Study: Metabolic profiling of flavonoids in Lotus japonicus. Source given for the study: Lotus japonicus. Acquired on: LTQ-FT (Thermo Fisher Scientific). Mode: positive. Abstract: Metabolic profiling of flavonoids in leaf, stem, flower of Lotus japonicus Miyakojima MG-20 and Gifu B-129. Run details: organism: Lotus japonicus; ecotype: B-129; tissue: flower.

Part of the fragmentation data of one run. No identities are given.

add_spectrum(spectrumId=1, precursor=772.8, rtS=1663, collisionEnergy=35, x=[303.1,449.0,610.9], intensity=[74,100,30])

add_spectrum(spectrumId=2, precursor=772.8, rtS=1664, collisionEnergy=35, x=[303.2,449.0,610.9], intensity=[82,100,32])

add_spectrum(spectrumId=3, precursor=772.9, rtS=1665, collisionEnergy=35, x=[303.1,449.0,610.9], intensity=[72,100,31])

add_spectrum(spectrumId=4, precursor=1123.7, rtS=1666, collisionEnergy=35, x=[863.5,994.5,995.5,1037.6,1038.6,1065.6,1066.7,1067.7,1095.6,1096.7,1105.6,1106.7,1107.7], intensity=[3,7,3,4,2,100,59,22,4,3,23,13,5])

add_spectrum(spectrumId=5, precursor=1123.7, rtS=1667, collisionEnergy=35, x=[863.3,898.5,994.6,995.6,1037.6,1038.7,1065.6,1066.6,1067.6,1095.7,1105.7,1106.7,1107.7], intensity=[3,3,8,4,3,3,100,60,19,3,22,17,5])

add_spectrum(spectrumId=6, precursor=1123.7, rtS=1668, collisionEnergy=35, x=[863.5,994.6,995.6,1037.7,1038.6,1061.7,1065.6,1066.6,1067.6,1095.6,1096.5,1105.6,1106.7,1107.7], intensity=[3,7,4,3,2,2,100,58,19,3,3,23,13,5])

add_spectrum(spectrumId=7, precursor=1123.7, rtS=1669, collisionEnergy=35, x=[863.4,898.5,994.7,995.6,1037.6,1038.6,1065.6,1066.6,1067.7,1095.7,1105.6,1106.7,1107.6], intensity=[3,2,6,3,3,3,100,57,17,3,22,15,6])

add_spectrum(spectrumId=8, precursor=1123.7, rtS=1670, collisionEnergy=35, x=[863.5,898.5,994.6,995.6,1037.6,1038.7,1065.6,1066.6,1067.7,1096.7,1105.7,1106.7,1107.8], intensity=[3,3,9,4,4,2,100,56,23,4,24,14,5])

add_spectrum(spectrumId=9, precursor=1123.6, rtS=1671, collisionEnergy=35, x=[863.7,994.6,995.7,1037.6,1038.7,1065.6,1066.7,1067.6,1095.6,1096.7,1105.7,1106.7,1107.7], intensity=[3,7,5,3,3,100,58,20,3,2,24,14,8])

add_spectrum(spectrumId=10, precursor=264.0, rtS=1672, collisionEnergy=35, x=[102.0], intensity=[100])

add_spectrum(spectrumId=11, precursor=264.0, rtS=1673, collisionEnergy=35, x=[102.0], intensity=[100])

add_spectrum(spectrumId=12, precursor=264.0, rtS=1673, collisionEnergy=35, x=[102.0], intensity=[100])
